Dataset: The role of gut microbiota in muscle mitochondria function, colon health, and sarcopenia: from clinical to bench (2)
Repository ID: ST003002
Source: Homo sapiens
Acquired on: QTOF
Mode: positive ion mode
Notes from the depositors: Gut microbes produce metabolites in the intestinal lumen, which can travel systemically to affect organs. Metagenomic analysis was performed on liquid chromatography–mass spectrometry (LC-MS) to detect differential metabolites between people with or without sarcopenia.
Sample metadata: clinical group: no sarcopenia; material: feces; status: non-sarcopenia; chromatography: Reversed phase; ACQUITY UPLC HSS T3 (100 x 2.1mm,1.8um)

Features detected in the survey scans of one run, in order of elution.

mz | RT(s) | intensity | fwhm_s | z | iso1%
652.872 | 256 | 9.3e2 | 4 | 2 | 62
469.779 | 256 | 4.3e2 | 2 | - | -
650.395 | 256 | 1.2e3 | 4 | 2 | 53
198.112 | 256 | 8.4e2 | 3 | - | -
141.022 | 256 | 8.3e2 | 3 | - | -
223.025 | 256 | 5.4e2 | 3 | - | -
299.011 | 256 | 5.3e2 | 3 | - | -
182.049 | 256 | 4.9e2 | 2 | - | -
266.107 | 257 | 1.0e3 | 3 | - | -
484.280 | 257 | 5.8e2 | 2 | - | -
394.257 | 257 | 5.8e2 | 4 | - | -
381.073 | 257 | 3.6e2 | 2 | - | -
297.131 | 257 | 2.7e2 | 4 | - | -
365.099 | 258 | 8.8e2 | 4 | - | -
674.886 | 258 | 8.5e2 | 4 | 2 | 78
360.144 | 258 | 6.3e2 | 3 | - | -
672.408 | 258 | 1.1e3 | 4 | 2 | 58
416.299 | 258 | 4.1e2 | 2 | - | -
107.967 | 258 | 2.1e2 | 3 | - | -
489.315 | 259 | 5.1e2 | 2 | - | -
207.099 | 259 | 3.0e2 | 2 | - | -
267.119 | 260 | 6.9e2 | 3 | - | -
83.086 | 260 | 6.4e2 | 8 | - | -
57.071 | 260 | 5.6e2 | 8 | - | -
101.096 | 260 | 6.6e2 | 9 | - | -
201.087 | 260 | 6.1e2 | 6 | - | -
245.124 | 260 | 4.0e2 | 6 | - | -
341.193 | 260 | 3.3e2 | 4 | - | -
323.185 | 260 | 2.7e2 | 3 | - | -
694.422 | 261 | 9.3e2 | 4 | 2 | 66
696.899 | 261 | 9.2e2 | 4 | 2 | 60
262.104 | 261 | 4.2e2 | 5 | - | -
405.245 | 261 | 4.2e2 | 5 | - | -
343.104 | 261 | 4.4e2 | 5 | - | -
607.255 | 261 | 3.8e2 | 2 | - | -
699.376 | 261 | 2.5e2 | 2 | - | -
468.248 | 262 | 8.0e2 | 5 | - | -
334.237 | 262 | 3.7e2 | 3 | - | -
359.157 | 263 | 1.2e3 | 3 | - | -
716.433 | 263 | 1.1e3 | 4 | 2 | 67
718.911 | 263 | 9.2e2 | 3 | 2 | 61
264.076 | 263 | 4.9e2 | 5 | - | -
337.174 | 263 | 1.2e3 | 3 | - | -
55.055 | 263 | 5.9e2 | 9 | - | -
182.081 | 263 | 5.2e2 | 3 | - | -
95.049 | 263 | 3.2e2 | 5 | - | -
94.041 | 264 | 3.4e2 | 28 | - | -
243.088 | 264 | 7.3e2 | 3 | - | -
408.274 | 264 | 7.2e2 | 3 | - | -
430.330 | 264 | 3.8e2 | 3 | - | -
302.987 | 265 | 5.0e2 | 3 | - | -
383.201 | 265 | 2.5e2 | 3 | - | -
738.446 | 265 | 8.7e2 | 4 | 2 | 74
533.340 | 265 | 5.8e2 | 2 | - | -
367.208 | 265 | 4.5e2 | 5 | - | -
740.924 | 266 | 8.7e2 | 4 | 2 | 67
307.150 | 266 | 3.6e2 | 3 | - | -
319.159 | 266 | 2.8e2 | 3 | - | -
309.168 | 266 | 4.0e2 | 3 | - | -
267.158 | 266 | 3.4e2 | 3 | - | -
361.091 | 267 | 6.5e2 | 3 | - | -
102.969 | 267 | 3.2e2 | 8 | - | -
760.460 | 268 | 8.4e2 | 4 | 2 | 69
130.160 | 268 | 2.8e2 | 7 | - | -
762.937 | 268 | 6.4e2 | 4 | 2 | 81
147.098 | 268 | 4.0e2 | 2 | - | -
163.093 | 269 | 8.8e2 | 3 | - | -
495.281 | 269 | 7.1e2 | 2 | - | -
162.087 | 269 | 6.8e2 | 3 | - | -
555.354 | 269 | 6.6e2 | 2 | - | -
382.180 | 269 | 6.0e2 | 3 | - | -
134.091 | 269 | 5.4e2 | 2 | - | -
282.210 | 269 | 3.9e2 | 2 | - | -
180.081 | 269 | 3.4e2 | 3 | - | -
472.292 | 269 | 7.0e2 | 2 | - | -
135.099 | 269 | 6.0e2 | 3 | - | -
258.130 | 269 | 4.3e2 | 2 | - | -
782.474 | 270 | 6.6e2 | 3 | 2 | 79
306.263 | 270 | 6.5e2 | 3 | - | -
784.950 | 270 | 5.9e2 | 3 | 2 | 76
210.112 | 271 | 9.9e2 | 7 | - | -
271.060 | 271 | 6.9e2 | 5 | - | -
333.181 | 271 | 3.9e2 | 5 | - | -
804.486 | 271 | 4.6e2 | 3 | 2 | 86
577.366 | 271 | 4.5e2 | 2 | - | -
267.120 | 271 | 4.2e2 | 4 | - | -
227.127 | 271 | 4.0e2 | 10 | - | -
113.060 | 271 | 3.4e2 | 12 | - | -
197.117 | 272 | 3.3e2 | 10 | - | -
175.029 | 272 | 2.5e2 | 4 | - | -
365.193 | 272 | 3.0e2 | 11 | - | -
99.044 | 273 | 4.3e2 | 12 | - | -
197.153 | 273 | 3.9e2 | 12 | - | -
95.049 | 273 | 3.6e2 | 11 | - | -
241.143 | 273 | 3.4e2 | 12 | - | -
338.967 | 273 | 3.1e2 | 5 | - | -
599.382 | 274 | 4.5e2 | 2 | - | -
530.161 | 274 | 4.4e2 | 2 | - | -
826.498 | 274 | 3.9e2 | 2 | - | -
167.106 | 274 | 3.2e2 | 2 | - | -
